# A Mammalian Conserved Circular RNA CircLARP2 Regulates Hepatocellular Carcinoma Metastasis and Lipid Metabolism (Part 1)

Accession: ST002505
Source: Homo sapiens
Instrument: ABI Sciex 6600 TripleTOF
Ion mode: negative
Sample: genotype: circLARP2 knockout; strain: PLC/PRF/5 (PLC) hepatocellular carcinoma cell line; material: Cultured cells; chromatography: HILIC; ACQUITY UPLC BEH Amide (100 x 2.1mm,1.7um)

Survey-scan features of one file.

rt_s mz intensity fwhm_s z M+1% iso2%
298 545.0108 2.6e3 8 - - -
298 1018.9827 2.6e3 5 - - -
298 701.0128 2.1e3 3 1 53 -
298 1165.0239 2.0e3 5 - - -
298 632.0430 1.6e3 8 - - -
298 1101.1100 1.4e3 7 - - -
298 1000.1038 1.4e3 6 - - -
298 1186.0791 1.3e3 5 - - -
298 581.0387 1.1e3 5 - - -
299 452.0213 5.7e3 3 - - -
299 1051.0352 5.3e3 9 2 124 -
299 904.0225 4.8e3 3 - - -
299 1010.0422 4.2e3 5 - - -
299 447.0343 3.5e3 3 - - -
299 1092.0598 3.4e3 8 - - -
299 836.1428 2.0e3 5 - - -
299 944.0119 2.0e3 4 - - -
299 1010.5525 1.9e3 6 - - -
299 1186.1055 1.5e3 6 - - -
299 198.9724 1.3e3 5 - - -
299 472.8933 1.1e3 3 - - -
300 549.3103 5.9e3 3 - - -
300 1133.0493 5.8e3 6 - - -
300 1092.0374 5.6e3 5 1 28 -
300 1174.0459 5.5e3 4 - - -
300 308.0274 4.0e3 8 - - -
300 283.0273 3.9e3 5 - - -
300 964.0475 3.8e3 6 - - -
300 1133.5491 3.5e3 6 - - -
300 928.0303 3.4e3 6 2 87 -
300 455.0829 3.4e3 3 - - -
300 783.1011 3.3e3 5 - - -
300 969.5274 3.3e3 3 - - -
300 280.9750 2.9e3 8 - - -
300 1143.0399 2.7e3 3 - - -
300 1100.9998 2.2e3 4 - - -
300 1000.0713 1.7e3 5 - - -
300 411.0954 1.7e3 3 - - -
300 859.0571 1.6e3 4 - - -
300 856.1038 1.1e3 4 - - -
300 969.0425 5.6e3 7 - - -
300 537.0895 3.5e3 5 - - -
300 555.0360 3.1e3 5 - - -
300 550.3013 2.5e3 11 - - -
300 855.0113 2.3e3 5 - - -
300 570.0716 2.1e3 9 - - -
300 1026.0294 2.1e3 3 - - -
300 823.0097 2.1e3 10 - - -
300 969.5489 2.0e3 5 - - -
300 783.0747 2.0e3 5 - - -
300 865.1084 1.9e3 5 - - -
300 947.0436 1.7e3 5 - - -
300 865.0378 1.7e3 5 - - -
300 709.0173 1.6e3 10 - - -
300 201.0230 1.1e3 8 - - -
300 959.0019 1.1e3 3 - - -
300 365.0232 1.1e3 5 - - -
301 124.0066 8.0e3 4 - - -
301 616.0221 5.4e3 6 - - -
301 780.0339 5.2e3 5 1 53 -
301 1003.0509 5.1e3 6 - - -
301 695.0630 2.7e3 5 - - -
301 733.9978 2.4e3 3 - - -
301 936.9924 2.1e3 11 - - -
301 1104.0873 1.9e3 4 - - -
301 713.7775 1.9e3 5 - - -
301 1108.0437 1.8e3 6 - - -
301 620.0162 1.4e3 8 - - -
301 816.0180 1.3e3 4 - - -
301 783.0381 1.3e3 13 - - -
301 576.0035 1.2e3 6 - - -
301 1182.9956 1.2e3 5 - - -
301 986.9737 1.2e3 5 - - -
302 463.0158 3.4e3 6 - - -
302 492.9870 3.4e3 6 - - -
302 627.0139 3.3e3 6 - - -
302 791.0230 3.0e3 5 - - -
302 1150.0229 2.7e3 5 1 55 -
302 619.0348 2.0e3 8 - - -
302 171.0267 1.6e3 7 - - -
302 365.0345 1.5e3 9 - - -
302 1190.0514 1.2e3 3 - - -
302 712.7898 6.5e3 7 - - -
302 838.0414 5.4e3 6 - - -
302 1051.0461 3.5e3 5 - - -
302 1152.3789 2.7e3 6 - - -
302 637.0483 2.7e3 5 - - -
302 1167.5605 2.6e3 6 - - -
302 1003.0143 2.4e3 8 - - -
302 855.1183 1.8e3 4 - - -
302 1137.0408 1.8e3 4 - - -
302 1133.0025 1.8e3 5 - - -
302 1096.0307 1.5e3 6 - - -
302 1186.0444 1.5e3 6 - - -
302 1055.0600 1.5e3 8 - - -
302 962.5598 1.5e3 7 - - -
303 904.0136 4.7e3 3 - - -
303 531.0561 3.3e3 3 - - -
303 876.2754 2.5e3 8 - - -
303 1055.0277 1.9e3 4 - - -
303 473.0321 1.1e3 8 - - -
303 795.5214 1.1e3 6 - - -
304 882.0538 7.3e3 23 - - -
304 308.0319 5.1e3 6 - - -
304 701.0267 3.7e3 10 1 40 -
304 921.0564 3.4e3 5 - - -
304 463.0110 3.1e3 7 - - -
304 772.9997 3.0e3 10 - - -
304 555.0432 2.5e3 3 - - -
304 858.0938 2.1e3 5 1 54 -
304 940.0969 1.7e3 4 - - -
304 936.0530 1.5e3 4 - - -
304 784.0210 1.1e3 6 - - -
304 574.9920 5.4e3 5 - - -
304 690.9922 3.6e3 15 - - -
304 280.9788 2.5e3 7 - - -
304 1100.1369 2.2e3 5 - - -
304 1178.5382 1.6e3 6 - - -
304 328.9886 1.5e3 6 - - -
304 374.0014 1.5e3 6 - - -
304 741.0150 1.2e3 7 - - -
305 636.0471 8.8e3 7 - - -
305 631.0439 8.3e3 20 - - -
305 537.0192 3.4e3 35 - - -
305 1060.0154 2.0e3 6 - - -
305 1085.5461 1.9e3 6 - - -
305 1126.5996 1.9e3 6 - - -
305 468.5617 1.5e3 9 - - -
305 1137.0163 1.5e3 4 - - -
305 1004.0610 1.5e3 8 - - -
305 794.0405 1.2e3 6 - - -
305 921.5403 1.1e3 8 - - -
305 791.0383 1.1e3 3 - - -
305 775.0032 1.1e3 6 - - -
305 745.0516 1.1e3 4 - - -
306 1099.0950 4.6e3 6 - - -
306 794.5254 3.9e3 13 - - -
306 1153.1002 3.3e3 4 - - -
306 1152.5754 3.1e3 3 - - -
306 1070.5860 2.7e3 3 - - -
306 854.9927 2.7e3 8 - - -
306 1193.5713 2.6e3 4 - - -
306 773.0862 1.9e3 7 - - -
306 141.5934 1.5e3 6 - - -
306 581.0482 1.3e3 7 - - -
306 116.0707 1.3e3 6 - - -
306 1180.0895 7.8e3 5 1 34 -
306 390.0289 7.3e3 8 - - -
306 712.8034 6.5e3 8 - - -
306 509.0241 4.3e3 11 - - -
306 1111.5780 3.8e3 4 - - -
306 743.1162 3.8e3 3 - - -
306 1046.0723 3.2e3 4 - - -
306 1071.0724 2.9e3 3 - - -
306 455.0130 1.8e3 11 - - -
306 63.8666 1.7e3 16 - - -
306 1121.5109 1.5e3 8 2 74 -
306 64.0316 1.5e3 7 - - -
306 1112.5989 1.2e3 6 - - -
307 879.5501 7.8e3 6 - - -
307 619.0211 6.9e3 8 - - -
307 838.0504 6.0e3 3 - - -
307 988.5602 5.0e3 3 - - -
307 1029.5725 3.4e3 4 - - -
307 957.9923 3.1e3 8 - - -
307 608.9882 3.0e3 12 - - -
307 386.8151 2.2e3 13 - - -
307 973.0330 2.0e3 9 - - -
307 907.1248 2.0e3 3 - - -
307 1096.0442 1.6e3 4 - - -
307 855.0134 1.6e3 10 - - -
307 658.0170 1.2e3 4 - - -
307 891.5291 1.2e3 4 - - -
307 472.0436 5.9e3 11 - - -
307 444.9863 4.5e3 4 - - -
307 876.2948 3.8e3 4 - - -
307 362.9790 3.7e3 3 - - -
307 530.0684 3.0e3 7 - - -
307 526.9869 2.7e3 15 - - -
307 1099.0750 2.3e3 5 - - -
307 719.0372 2.2e3 4 - - -
307 144.0237 2.1e3 4 - - -
307 1003.5764 1.6e3 6 - - -
307 472.8689 1.2e3 6 - - -
308 883.0569 2.0e3 10 2 115 -
308 380.9998 1.9e3 8 - - -
308 839.0672 1.6e3 6 - - -
308 1061.0306 1.5e3 6 - - -
308 1126.5287 1.4e3 7 - - -
308 1180.4068 1.3e3 12 - - -
308 880.5387 1.2e3 14 - - -
309 1003.0676 7.6e3 5 - - -
309 443.0681 6.8e3 3 - - -
309 913.5523 5.5e3 3 - - -
309 786.0646 5.4e3 4 - - -
309 1077.5729 4.8e3 3 2 78 -
309 1053.0488 3.8e3 5 - - -
309 1047.5501 3.7e3 5 - - -
309 1114.0483 3.5e3 5 - - -
309 644.0332 2.6e3 4 - - -
309 209.3872 1.9e3 3 - - -
309 1047.0485 1.5e3 5 - - -
309 1039.0517 1.5e3 3 - - -
309 1168.0586 1.1e3 3 - - -
309 1037.5657 1.1e3 3 - - -
309 1134.0580 8.1e3 4 1 39 -
309 1118.5660 5.7e3 3 2 77 -
309 1159.5721 5.4e3 4 - - -
309 954.5644 4.7e3 3 2 58 -
309 704.0544 4.2e3 5 - - -
309 740.0104 3.7e3 15 - - -
309 733.0436 3.5e3 3 - - -
309 280.0691 3.4e3 6 - - -
309 726.0202 2.8e3 4 1 36 -
309 1136.0372 2.4e3 3 - - -
309 143.5004 1.9e3 8 - - -
309 1048.0471 1.9e3 5 - - -
309 63.8607 1.8e3 12 - - -
309 1006.5438 1.7e3 3 - - -
309 865.0401 1.6e3 3 - - -
309 398.0199 1.3e3 3 - - -
309 1171.5569 1.0e3 3 - - -
310 921.0420 6.2e3 9 - - -
310 211.0016 6.1e3 4 - - -
310 692.9937 1.5e3 7 - - -
310 873.0496 1.1e3 6 - - -
311 720.0598 4.7e3 5 - - -
311 797.5446 2.3e3 12 - - -
311 1180.3871 2.3e3 9 - - -
311 802.0501 2.3e3 5 - - -
311 591.0002 1.4e3 5 - - -
311 64.0262 1.4e3 9 - - -
311 638.0695 8.0e3 6 - - -
311 712.7883 6.9e3 6 - - -
311 802.0688 4.3e3 3 - - -
311 966.0719 2.7e3 5 - - -
311 1039.7503 1.6e3 12 - - -
312 222.3299 5.8e3 9 - - -
312 1152.7208 4.4e3 5 - - -
312 555.0525 2.3e3 3 - - -
312 884.0639 2.0e3 3 - - -
312 709.0295 1.3e3 3 - - -
312 1141.0050 1.2e3 6 - - -
313 472.0340 7.1e3 11 - - -
313 838.5556 6.7e3 5 - - -
313 1085.5594 6.0e3 8 - - -
313 1003.5635 5.1e3 5 - - -
313 850.0284 4.9e3 9 - - -
313 932.5317 4.9e3 8 - - -
313 794.5389 4.3e3 5 - - -
313 876.2702 3.6e3 6 - - -
313 973.5212 3.2e3 12 - - -
313 484.9929 3.2e3 5 - - -
313 373.0080 3.0e3 6 - - -
313 1097.7258 2.9e3 6 - - -
313 472.8871 1.9e3 4 - - -
313 530.0527 1.6e3 5 - - -
313 198.0707 1.6e3 9 - - -
313 768.0299 1.6e3 9 - - -
313 1183.0092 1.6e3 12 - - -
313 1168.0405 1.6e3 5 - - -
313 783.0067 1.2e3 8 - - -
313 1056.0588 1.2e3 5 - - -
313 63.9445 1.2e3 7 - - -
313 795.5212 1.2e3 11 - - -
313 263.0141 6.8e3 7 - - -
313 1178.5428 5.9e3 4 - - -
313 1096.0456 5.4e3 9 - - -
313 891.0337 5.3e3 14 2 77 -
313 891.5167 3.6e3 6 - - -
313 809.0260 2.7e3 6 - - -
313 839.0457 1.8e3 8 - - -
313 346.0150 1.2e3 5 - - -
314 964.0642 5.3e3 19 1 44 -
314 1069.0222 4.7e3 16 1 23 -
314 1179.0476 3.5e3 5 - - -
314 977.0230 3.0e3 8 1 49 -
314 883.0676 2.9e3 4 - - -
314 455.0080 2.4e3 3 - - -
314 1172.9719 2.2e3 4 - - -
314 550.3094 2.1e3 4 - - -
314 921.5455 2.0e3 6 - - -
314 936.9772 1.9e3 9 - - -
314 719.3582 1.6e3 5 - - -
314 510.0235 1.5e3 6 - - -
314 493.9827 1.5e3 5 - - -
314 1179.0191 1.5e3 5 - - -
314 1008.9610 1.5e3 8 - - -
314 141.5853 1.4e3 8 - - -
314 99.0081 1.2e3 4 - - -
315 549.2977 9.2e3 19 - - -
315 932.0252 6.8e3 5 - - -
315 1055.0389 6.1e3 11 - - -
315 1014.0452 5.5e3 7 - - -
315 1055.5385 3.4e3 5 - - -
315 1014.5327 2.9e3 8 - - -
315 184.0597 2.6e3 5 - - -
315 63.8420 1.6e3 10 - - -
315 391.0395 1.5e3 7 - - -
315 690.0923 1.5e3 4 - - -
315 1015.0311 1.4e3 7 - - -
315 732.9953 1.2e3 14 - - -
315 512.0640 1.2e3 11 - - -
315 851.0173 1.1e3 3 - - -
315 87.6667 1.1e3 5 - - -
315 1125.3798 1.1e3 6 - - -
315 838.0490 8.3e3 4 - - -
315 187.0211 3.0e3 5 - - -
315 468.5544 2.1e3 15 - - -
315 1097.0354 2.0e3 7 1 108 -
315 965.0384 2.0e3 8 - - -
315 988.0036 1.3e3 3 - - -
315 1029.0564 1.1e3 5 - - -
316 973.0258 6.1e3 5 1 33 -
316 1167.5567 5.5e3 11 - - -
316 1152.3896 4.7e3 6 - - -
316 838.5655 4.3e3 3 - - -
316 962.5546 3.7e3 8 - - -
316 1055.5276 3.1e3 12 - - -
316 515.0312 2.8e3 7 - - -
316 1152.7394 2.1e3 7 - - -
316 620.0103 2.0e3 9 - - -
316 308.3743 2.0e3 4 - - -
316 433.0269 2.0e3 3 - - -
316 637.2153 1.6e3 18 - - -
316 612.0487 1.6e3 5 - - -
316 473.0346 1.6e3 10 - - -
316 144.0239 1.6e3 10 - - -
316 79.5815 1.6e3 7 - - -
316 79.4047 1.6e3 6 - - -
316 63.9221 1.6e3 6 - - -
316 374.0016 1.2e3 5 - - -
316 729.0664 1.2e3 5 - - -
316 538.0171 1.2e3 5 - - -
316 1108.0090 1.2e3 12 - - -
316 305.9718 1.2e3 7 - - -
316 472.0412 7.4e3 5 - - -
316 1179.7448 4.8e3 7 3 119 -
316 973.5410 3.8e3 9 - - -
316 1178.5685 3.2e3 6 - - -
316 713.7889 2.1e3 19 - - -
316 1153.0819 1.6e3 5 - - -
316 647.0524 1.6e3 7 - - -
316 965.0800 1.2e3 8 - - -
316 1138.0328 1.2e3 17 - - -
317 467.5602 9.1e3 7 - - -
317 932.0361 6.5e3 12 - - -
317 794.5293 4.3e3 3 - - -
317 958.0045 3.1e3 5 - - -
317 485.0024 2.7e3 3 - - -
317 390.6499 2.5e3 9 - - -
317 772.9884 2.1e3 9 - - -
317 555.0617 2.0e3 7 - - -
317 877.2673 1.2e3 9 - - -
317 620.0226 1.2e3 15 - - -
317 850.5250 1.2e3 7 - - -
317 840.0835 1.1e3 3 - - -
317 390.0346 7.8e3 14 - - -
317 308.0322 5.5e3 8 - - -
317 594.0717 2.2e3 10 - - -
317 637.2285 1.7e3 3 - - -
317 141.5966 1.7e3 5 - - -
317 729.0461 1.1e3 14 - - -
318 63.8516 4.0e3 8 - - -
318 690.9960 3.3e3 14 - - -
318 493.9982 2.4e3 5 - - -
318 932.5528 2.3e3 3 - - -
318 676.0664 1.6e3 7 - - -
318 947.0242 1.2e3 21 1 76 -
318 530.0423 1.2e3 4 - - -
318 366.0529 1.1e3 5 - - -
319 905.0082 4.4e3 9 - - -
319 308.0274 4.0e3 8 - - -
319 937.0024 2.4e3 10 - - -
319 1096.0806 1.7e3 4 - - -
319 608.0861 1.5e3 6 - - -
319 713.7730 1.4e3 4 - - -
319 978.0378 1.2e3 6 - - -
319 549.3114 5.6e3 3 - - -
319 1059.0401 2.5e3 7 - - -
319 1141.0311 2.0e3 20 - - -
319 299.0040 1.2e3 4 - - -
319 896.0033 1.2e3 11 - - -
319 581.0440 1.2e3 12 - - -
319 143.5014 1.2e3 6 - - -
320 1014.0345 3.7e3 4 - - -
320 568.0139 1.8e3 10 - - -
320 733.0110 1.6e3 13 - - -
320 896.0214 1.2e3 12 - - -
320 538.0060 1.2e3 3 - - -
320 1122.9867 1.2e3 14 - - -
320 1060.0260 1.2e3 15 - - -
320 1055.5073 1.2e3 3 2 111 -
320 1015.0547 1.2e3 8 - - -
321 619.0147 2.7e3 4 - - -
321 933.0332 2.4e3 7 - - -
321 651.0037 1.6e3 4 - - -
321 865.0339 1.5e3 9 - - -
321 673.0223 1.2e3 4 - - -
321 873.0324 1.1e3 9 - - -
